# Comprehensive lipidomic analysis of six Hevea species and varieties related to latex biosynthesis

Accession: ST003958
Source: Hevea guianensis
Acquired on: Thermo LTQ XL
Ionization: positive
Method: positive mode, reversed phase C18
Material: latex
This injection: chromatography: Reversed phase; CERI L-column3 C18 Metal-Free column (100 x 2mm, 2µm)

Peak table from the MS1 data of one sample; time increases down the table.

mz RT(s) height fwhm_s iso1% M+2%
225.0 900 2.4e3 20 - -
519.2 903 3.7e3 214 - -
687.2 905 3.7e3 90 - -
281.1 907 4.0e3 74 - -
231.2 908 3.5e3 15 - -
519.2 909 4.1e3 57 - -
429.1 911 6.4e3 115 - -
341.1 911 5.0e3 61 - -
219.2 911 3.6e3 25 - -
532.4 911 3.3e3 165 - -
221.1 911 3.2e3 59 - -
767.3 911 2.6e3 41 - -
713.2 911 2.2e3 22 - -
349.2 911 2.1e3 17 - -
424.3 913 6.3e3 15 - -
837.6 913 3.9e3 16 - -
494.4 917 6.3e3 16 - -
596.2 917 2.2e3 33 - -
801.5 920 7.9e3 19 - -
223.1 920 5.2e3 75 - -
487.3 924 2.4e3 37 - -
851.6 930 3.8e3 19 - -
489.1 932 1.9e3 44 - -
871.5 934 6.3e3 9 - -
710.5 934 3.2e3 10 - -
647.4 936 5.5e3 10 - -
341.1 936 4.7e3 18 - -
888.5 936 4.0e3 10 - -
698.5 939 7.5e3 12 - -
519.4 939 6.7e3 16 - -
790.4 946 5.2e3 168 - -
807.2 946 3.0e3 22 - -
283.3 946 2.7e3 21 - -
621.2 946 2.2e3 31 - -
545.4 950 8.3e3 10 - -
341.1 954 4.9e3 16 - -
812.7 954 3.4e3 11 - -
331.2 956 3.1e3 33 - -
738.2 956 1.8e3 20 - -
356.1 956 1.8e3 17 - -
